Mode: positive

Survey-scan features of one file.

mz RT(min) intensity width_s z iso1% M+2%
574.376 15.60 1.8e1 3 - - -
625.665 15.60 1.7e1 4 - - -
573.522 15.60 1.6e1 5 - - -
620.612 15.61 4.9e1 7 - - -
634.643 15.61 3.9e1 4 - - -
610.629 15.61 3.4e1 7 - - -
644.620 15.61 2.8e1 14 - - -
520.498 15.61 2.5e1 7 - - -
608.619 15.62 4.5e1 17 1 58 -
616.428 15.62 4.2e1 4 - - -
383.270 15.62 2.7e1 5 - - -
579.577 15.62 2.7e1 4 - - -
181.126 15.62 2.3e1 5 - - -
498.507 15.62 2.2e1 4 - - -
704.694 15.62 2.1e1 9 - - -
408.342 15.62 1.8e1 4 - - -
451.287 15.62 1.8e1 4 - - -
665.686 15.62 1.5e1 6 - - -
146.984 15.63 3.1e1 5 - - -
546.513 15.63 2.7e1 4 - - -
316.203 15.63 2.2e1 4 - - -
103.960 15.63 2.2e1 18 - - -
589.547 15.63 2.2e1 4 - - -
435.301 15.63 1.9e1 4 - - -
536.529 15.64 5.5e1 13 - - -
186.986 15.64 4.4e1 15 - - -
650.673 15.64 3.7e1 6 - - -
574.540 15.64 3.4e1 19 - - -
565.550 15.64 3.4e1 8 - - -
581.584 15.64 3.3e1 8 - - -
539.550 15.64 2.6e1 3 - - -
494.475 15.64 2.3e1 6 - - -
540.565 15.64 4.1e1 5 - - -
145.959 15.64 3.7e1 11 - - -
385.354 15.64 3.2e1 12 - - -
610.637 15.64 2.9e1 2 - - -
243.891 15.65 5.8e1 5 - - -
648.654 15.65 4.3e1 21 - - -
142.994 15.65 3.3e1 8 - - -
563.534 15.65 2.8e1 7 - - -
453.794 15.65 2.5e1 8 - - -
575.544 15.65 2.4e1 9 - - -
182.194 15.65 2.1e1 20 - - -
604.584 15.66 4.8e1 6 - - -
588.550 15.66 3.9e1 4 - - -
612.521 15.66 2.3e1 4 - - -
401.283 15.66 1.9e1 4 - - -
665.671 15.66 1.9e1 2 - - -
645.625 15.66 1.8e1 6 - - -
182.970 15.67 7.0e1 26 - - -
646.641 15.67 4.4e1 11 - - -
526.545 15.67 3.6e1 8 1 42 -
429.413 15.67 2.5e1 8 - - -
518.479 15.67 2.1e1 4 - - -
544.480 15.67 1.9e1 4 - - -
672.660 15.67 1.9e1 6 - - -
407.335 15.68 6.3e1 5 - - -
632.618 15.68 3.8e1 11 - - -
508.490 15.68 3.3e1 7 - - -
670.626 15.68 2.3e1 8 - - -
506.480 15.68 1.9e1 7 - - -
626.588 15.68 1.9e1 5 - - -
590.576 15.69 6.0e1 13 - - -
620.623 15.69 4.4e1 6 - - -
579.568 15.69 3.5e1 4 - - -
680.709 15.69 1.9e1 4 - - -
568.460 15.69 1.5e1 3 - - -
549.422 15.69 5.3e1 5 - - -
618.609 15.69 4.4e1 14 - - -
526.530 15.69 3.4e1 3 - - -
660.649 15.69 3.2e1 7 - - -
658.628 15.69 2.7e1 7 - - -
621.608 15.69 2.6e1 5 - - -
633.610 15.69 2.5e1 5 - - -
101.012 15.69 2.1e1 10 - - -
470.476 15.69 1.7e1 5 - - -
589.381 15.69 1.5e1 4 - - -
596.620 15.70 4.7e1 13 - - -
560.522 15.70 3.4e1 14 - - -
630.609 15.70 3.2e1 13 - - -
678.696 15.70 2.9e1 6 - - -
676.676 15.70 2.9e1 8 - - -
703.709 15.70 1.7e1 7 - - -
144.985 15.71 5.4e1 9 - - -
498.500 15.71 3.4e1 3 - - -
593.599 15.71 3.3e1 5 - - -
640.662 15.71 2.2e1 5 - - -
688.689 15.71 2.2e1 4 - - -
584.634 15.71 1.9e1 3 - - -
509.344 15.72 3.3e1 2 - - -
652.684 15.72 2.8e1 9 - - -
520.492 15.72 2.3e1 7 - - -
511.513 15.72 2.2e1 4 - - -
649.658 15.72 2.1e1 13 - - -
573.530 15.72 1.7e1 3 - - -
687.667 15.72 1.6e1 3 - - -
610.636 15.73 4.6e1 15 - - -
763.464 15.73 2.8e1 3 - - -
611.626 15.73 2.6e1 4 - - -
539.549 15.73 2.6e1 9 - - -
525.523 15.73 2.5e1 10 - - -
484.495 15.73 2.0e1 4 - - -
642.596 15.73 2.0e1 5 - - -
494.467 15.73 1.9e1 6 - - -
594.601 15.74 6.6e1 9 - - -
644.625 15.74 2.9e1 10 - - -
182.198 15.74 2.2e1 5 - - -
547.504 15.74 2.0e1 5 - - -
443.347 15.74 2.0e1 5 - - -
542.569 15.74 1.9e1 4 - - -
639.669 15.74 1.8e1 7 - - -
113.968 15.74 1.7e1 5 - - -
679.691 15.74 1.6e1 4 - - -
564.556 15.75 6.4e1 25 1 57 -
623.635 15.75 2.8e1 9 - - -
541.559 15.75 1.9e1 10 - - -
625.660 15.75 1.9e1 5 - - -
592.593 15.75 5.9e1 4 - - -
243.893 15.75 5.7e1 7 - - -
548.523 15.75 4.6e1 33 - - -
223.991 15.75 4.3e1 6 - - -
600.432 15.75 4.1e1 5 - - -
662.667 15.75 3.8e1 12 - - -
607.602 15.75 3.4e1 16 - - -
551.544 15.75 3.0e1 8 - - -
570.601 15.75 2.5e1 4 - - -
365.275 15.76 4.2e1 7 - - -
674.670 15.76 3.1e1 9 - - -
578.573 15.77 5.8e1 18 - - -
648.642 15.77 4.4e1 6 - - -
510.501 15.77 3.7e1 4 - - -
645.631 15.77 2.0e1 6 - - -
597.629 15.77 1.8e1 4 - - -
970.613 15.78 4.5e1 3 - - -
356.196 15.78 4.5e1 4 - - -
524.533 15.78 4.5e1 5 - - -
610.625 15.78 4.4e1 5 - - -
223.996 15.78 3.9e1 16 - - -
617.437 15.78 2.9e1 4 - - -
492.469 15.78 1.7e1 6 - - -
393.227 15.79 7.0e1 4 - - -
608.614 15.79 5.9e1 9 1 57 -
352.205 15.79 4.8e1 5 - - -
976.593 15.79 3.3e1 3 - - -
664.677 15.79 3.1e1 6 - - -
600.554 15.79 3.0e1 7 - - -
905.578 15.79 2.5e1 3 - - -
239.242 15.79 2.4e1 3 - - -
542.578 15.79 2.4e1 4 - - -
656.613 15.79 2.3e1 6 - - -
625.445 15.79 2.1e1 3 - - -
623.397 15.79 1.5e1 5 - - -
590.567 15.80 6.2e1 48 - - -
608.622 15.80 4.9e1 9 - - -
293.253 15.80 4.6e1 3 - - -
579.578 15.80 4.1e1 13 - - -
652.674 15.80 3.3e1 7 - - -
647.646 15.80 2.6e1 5 - - -
638.414 15.80 1.6e1 4 - - -
594.597 15.80 5.2e1 4 - - -
618.602 15.80 4.8e1 6 - - -
632.611 15.80 4.5e1 5 - - -
621.616 15.80 3.3e1 6 - - -
508.496 15.80 3.3e1 8 - - -
637.392 15.80 3.0e1 6 - - -
523.508 15.80 2.5e1 10 - - -
601.550 15.80 2.3e1 6 - - -
715.210 15.80 2.1e1 9 1 52 -
633.426 15.80 2.1e1 6 - - -
584.621 15.80 1.9e1 4 - - -
481.337 15.80 1.8e1 4 - - -
632.433 15.80 1.6e1 6 - - -
678.684 15.81 3.1e1 7 - - -
520.499 15.81 2.8e1 6 - - -
679.493 15.81 2.6e1 5 - - -
688.684 15.81 2.1e1 5 - - -
927.252 15.81 2.0e1 7 1 66 -
545.487 15.81 1.7e1 5 - - -
606.602 15.82 6.8e1 17 - - -
536.522 15.82 5.9e1 12 - - -
512.520 15.82 3.3e1 9 - - -
575.539 15.82 3.1e1 8 - - -
549.517 15.82 2.8e1 5 - - -
661.638 15.82 2.8e1 8 - - -
629.558 15.82 2.1e1 3 - - -
584.484 15.82 2.0e1 3 - - -
507.475 15.82 1.6e1 6 - - -
566.568 15.83 7.1e1 15 - - -
578.569 15.83 6.6e1 11 - - -
145.960 15.83 3.1e1 7 - - -
560.531 15.83 2.8e1 8 - - -
651.676 15.83 2.3e1 7 - - -
547.494 15.83 2.2e1 7 - - -
680.707 15.83 1.9e1 6 - - -
673.660 15.83 1.9e1 7 - - -
528.561 15.83 1.7e1 5 - - -
550.540 15.84 6.1e1 15 - - -
245.889 15.84 2.5e1 7 - - -
582.599 15.85 4.6e1 7 1 49 -
634.642 15.85 4.2e1 3 - - -
526.534 15.85 3.6e1 10 - - -
664.669 15.85 3.3e1 3 - - -
589.548 15.85 2.7e1 6 - - -
678.707 15.85 2.7e1 4 - - -
636.647 15.86 5.5e1 17 - - -
540.561 15.86 4.5e1 9 - - -
614.562 15.86 3.2e1 4 - - -
623.642 15.86 2.7e1 11 - - -
598.632 15.86 1.7e1 4 - - -
560.531 15.86 2.8e1 8 - - -
706.510 15.86 2.8e1 5 - - -
182.193 15.86 2.3e1 5 - - -
690.486 15.86 2.2e1 4 - - -
505.249 15.86 1.6e1 3 - - -
564.561 15.87 6.9e1 9 - - -
243.889 15.87 4.3e1 3 - - -
581.585 15.87 4.0e1 7 - - -
676.677 15.87 3.1e1 4 - - -
658.628 15.87 3.1e1 4 - - -
537.527 15.87 3.0e1 4 - - -
616.587 15.88 5.3e1 17 - - -
674.658 15.88 3.2e1 4 - - -
663.671 15.88 2.3e1 9 - - -
702.684 15.88 1.8e1 3 - - -
484.493 15.88 1.7e1 5 - - -
573.526 15.88 1.7e1 4 - - -
536.531 15.89 5.3e1 4 - - -
498.505 15.89 3.4e1 9 - - -
520.490 15.89 3.0e1 5 - - -
284.918 15.89 2.7e1 6 - - -
142.996 15.89 2.2e1 11 - - -
706.722 15.89 2.1e1 4 - - -
633.433 15.89 2.0e1 6 - - -
561.537 15.89 1.9e1 7 - - -
489.356 15.89 1.9e1 5 - - -
726.669 15.89 1.6e1 4 - - -
524.522 15.90 5.3e1 18 1 52 -
632.628 15.90 5.2e1 7 - - -
605.586 15.90 4.1e1 12 - - -
591.565 15.90 3.9e1 3 - - -
664.681 15.90 3.7e1 10 - - -
660.650 15.90 3.4e1 6 - - -
595.606 15.90 3.3e1 16 - - -
587.532 15.90 2.7e1 3 - - -
522.507 15.91 4.1e1 23 - - -
662.670 15.91 3.9e1 3 - - -
521.484 15.91 2.7e1 5 - - -
613.504 15.91 2.7e1 4 - - -
732.521 15.91 2.3e1 5 - - -
831.542 15.91 2.3e1 4 - - -
737.493 15.91 6.8e1 6 1 57 -
380.213 15.91 5.3e1 3 - - -
548.533 15.91 3.8e1 4 - - -
676.685 15.91 3.3e1 4 - - -
586.541 15.91 3.0e1 8 - - -
546.507 15.91 2.9e1 14 - - -
596.616 15.92 5.3e1 12 - - -
646.630 15.92 5.0e1 11 - - -
650.657 15.92 4.7e1 14 - - -
141.962 15.92 3.2e1 4 - - -
546.515 15.92 2.4e1 4 - - -
541.558 15.92 2.3e1 9 - - -
671.632 15.92 2.1e1 3 - - -
655.617 15.92 1.5e1 5 - - -
834.603 15.92 1.5e1 3 - - -
666.678 15.93 3.3e1 7 - - -
565.552 15.93 3.3e1 5 - - -
809.571 15.93 2.6e1 6 - - -
704.714 15.93 2.3e1 3 - - -
484.394 15.93 2.1e1 7 - - -
506.476 15.93 2.0e1 7 - - -
667.595 15.93 1.9e1 5 - - -
687.675 15.93 1.7e1 4 - - -
496.493 15.94 3.1e1 10 - - -
787.476 15.94 2.4e1 5 1 67 -
542.568 15.94 2.1e1 9 - - -
441.334 15.94 1.9e1 3 - - -
553.553 15.95 3.3e1 3 - - -
652.675 15.95 2.9e1 6 - - -
145.962 15.95 2.8e1 6 - - -
401.290 15.95 2.4e1 7 - - -
561.524 15.95 1.9e1 3 - - -
559.500 15.95 1.5e1 6 - - -
538.538 15.96 6.6e1 11 - - -
774.536 15.96 5.1e1 5 - - -
536.520 15.96 4.4e1 4 - - -
644.605 15.96 3.5e1 3 1 60 -
563.544 15.96 3.3e1 22 - - -
829.506 15.96 2.9e1 8 - - -
584.625 15.96 2.5e1 5 - - -
661.653 15.96 1.8e1 3 - - -
578.575 15.97 6.8e1 11 - - -
606.610 15.97 5.7e1 6 - - -
612.486 15.97 4.5e1 3 - - -
589.550 15.97 3.6e1 5 - - -
508.487 15.97 3.3e1 9 - - -
633.618 15.97 3.0e1 9 - - -
647.642 15.97 2.7e1 6 - - -
601.549 15.97 2.2e1 4 - - -
339.348 15.97 1.9e1 7 - - -
485.391 15.97 1.6e1 4 - - -
651.425 15.97 1.6e1 6 - - -
580.589 15.97 7.1e1 24 - - -
674.665 15.97 3.6e1 8 - - -
688.686 15.97 2.8e1 6 - - -
182.199 15.97 2.7e1 15 - - -
572.519 15.97 2.4e1 3 - - -
649.654 15.97 2.2e1 5 - - -
689.680 15.97 2.0e1 3 - - -
102.134 15.97 1.6e1 2 - - -
593.581 15.98 4.6e1 13 - - -
567.575 15.98 4.5e1 8 - - -
526.545 15.98 3.5e1 3 - - -
702.696 15.98 2.8e1 3 - - -
623.623 15.98 2.7e1 7 - - -
678.700 15.98 2.6e1 4 - - -
598.540 15.98 2.5e1 5 - - -
564.548 15.99 6.0e1 5 - - -
634.636 15.99 5.3e1 11 - - -
628.579 15.99 3.2e1 9 - - -
658.635 15.99 2.7e1 6 - - -
642.604 15.99 2.7e1 3 - - -
660.658 16.00 3.8e1 5 - - -
435.298 16.00 3.5e1 4 - - -
574.528 16.00 3.1e1 4 - - -
676.666 16.00 3.0e1 6 - - -
692.718 16.00 2.2e1 4 - - -
250.183 16.01 6.8e1 3 - - -
582.598 16.01 5.2e1 10 - - -
562.543 16.01 5.0e1 10 - - -
579.575 16.01 3.7e1 7 - - -
413.278 16.01 2.9e1 12 - - -
102.129 16.01 1.6e1 4 - - -
566.575 16.02 7.0e1 15 - - -
228.201 16.02 6.1e1 3 - - -
550.536 16.02 6.0e1 11 1 55 -
618.597 16.02 5.5e1 12 - - -
140.998 16.02 4.2e1 15 - - -
670.625 16.02 2.9e1 7 - - -
694.700 16.02 2.2e1 5 - - -
637.434 16.02 1.7e1 3 - - -
534.504 16.02 3.9e1 15 - - -
146.986 16.02 3.4e1 24 - - -
141.988 16.02 3.0e1 4 - - -
553.556 16.02 3.0e1 3 - - -
694.455 16.02 2.5e1 3 - - -
631.605 16.02 2.5e1 5 - - -
667.689 16.02 1.8e1 5 - - -
275.279 16.03 5.3e1 3 - - -
652.675 16.03 3.9e1 6 - - -
313.327 16.03 3.1e1 2 - - -
112.520 16.03 2.6e1 12 - - -
647.632 16.03 2.3e1 4 - - -
445.336 16.03 2.2e1 4 - - -
556.477 16.03 1.9e1 4 - - -
928.246 16.03 1.6e1 5 - - -
664.666 16.04 4.4e1 6 - - -
200.172 16.04 3.7e1 5 - - -
439.273 16.04 3.5e1 3 - - -
182.197 16.04 3.4e1 14 - - -
628.598 16.04 3.3e1 8 - - -
690.699 16.04 3.2e1 5 - - -
656.620 16.04 3.0e1 6 - - -
583.613 16.04 2.6e1 4 - - -
410.245 16.04 1.9e1 4 - - -
554.574 16.05 5.5e1 28 - - -
492.276 16.05 2.6e1 4 - - -
639.665 16.05 2.5e1 4 - - -
535.507 16.05 2.3e1 5 - - -
542.571 16.05 2.0e1 4 - - -
531.383 16.05 1.9e1 4 - - -
585.514 16.05 1.8e1 4 - - -
222.153 16.06 6.4e1 4 - - -
632.618 16.06 5.4e1 9 - - -
901.577 16.06 3.8e1 3 - - -
556.584 16.06 3.8e1 17 - - -
617.589 16.06 3.1e1 7 - - -
642.595 16.06 3.1e1 3 - - -
678.690 16.06 3.0e1 7 - - -
591.560 16.06 2.8e1 4 - - -
525.523 16.06 2.2e1 5 - - -
141.963 16.07 3.5e1 6 - - -
684.645 16.07 2.1e1 8 - - -
647.645 16.07 2.1e1 2 - - -
528.429 16.07 2.1e1 3 - - -
672.434 16.07 2.0e1 6 - - -
666.703 16.07 2.0e1 6 - - -
902.565 16.07 1.8e1 3 - - -
509.495 16.07 1.6e1 6 - - -
610.633 16.08 4.7e1 7 1 43 -
648.657 16.08 3.9e1 6 - - -
592.589 16.08 7.0e1 20 - - -
564.559 16.08 6.8e1 12 - - -
812.513 16.08 6.4e1 4 - - -
622.625 16.08 5.5e1 7 1 57 -
616.581 16.08 4.7e1 3 - - -
607.605 16.08 4.5e1 4 - - -
526.543 16.08 3.5e1 2 - - -
563.533 16.08 2.7e1 6 - - -
521.493 16.08 2.3e1 7 - - -
